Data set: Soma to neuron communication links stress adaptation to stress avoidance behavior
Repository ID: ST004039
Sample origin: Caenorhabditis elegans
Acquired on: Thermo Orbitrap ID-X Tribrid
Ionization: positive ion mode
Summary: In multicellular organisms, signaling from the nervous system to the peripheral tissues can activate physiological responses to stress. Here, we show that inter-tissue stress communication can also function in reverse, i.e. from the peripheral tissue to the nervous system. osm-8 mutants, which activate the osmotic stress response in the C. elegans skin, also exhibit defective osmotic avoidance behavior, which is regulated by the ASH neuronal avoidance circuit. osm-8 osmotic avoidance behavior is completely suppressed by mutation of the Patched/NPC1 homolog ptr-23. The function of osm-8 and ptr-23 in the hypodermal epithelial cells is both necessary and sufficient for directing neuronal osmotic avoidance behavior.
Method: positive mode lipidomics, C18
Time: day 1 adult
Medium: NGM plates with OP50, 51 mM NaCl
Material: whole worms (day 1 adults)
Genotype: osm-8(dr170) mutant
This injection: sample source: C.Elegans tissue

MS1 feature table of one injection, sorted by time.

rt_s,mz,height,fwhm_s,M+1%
1581,435.9791,1.4e5,5,-
1581,445.9577,9.5e4,5,-
1581,286.9481,8.4e4,5,-
1581,257.2200,8.3e4,4,-
1583,280.9542,5.9e5,6,-
1583,362.9574,5.0e5,6,-
1583,556.9958,4.8e5,6,-
1583,638.9990,3.4e5,6,-
1583,340.2343,3.2e5,6,-
1583,296.2081,2.9e5,5,-
1583,284.9724,2.7e5,6,-
1583,282.9498,2.2e5,6,-
1583,364.9527,1.7e5,6,-
1583,444.9604,1.6e5,6,-
1583,285.1305,1.4e5,35,-
1583,265.1045,1.1e5,42,-
1583,312.2031,1.1e5,6,-
1583,282.9777,1.0e5,7,-
1583,517.9821,1.0e5,5,-
1583,426.9876,9.7e4,6,-
1583,423.1989,8.9e4,33,-
1584,292.9597,1.9e5,6,-
1584,267.1200,1.7e5,39,-
1584,313.0247,8.9e4,7,-
1584,359.2177,8.8e4,17,-
1586,375.2126,9.3e4,38,-
1589,284.8698,1.2e5,8,-
1589,306.8517,1.2e5,6,-
1589,262.8879,1.0e5,8,-
1592,271.1151,1.8e5,23,-
1607,353.2368,8.3e4,91,-
1610,269.1382,1.1e5,17,-
1627,554.3170,9.1e4,67,-
1633,540.3379,8.6e4,102,-
1647,528.3015,8.3e4,163,-
1682,269.1386,1.3e5,139,-
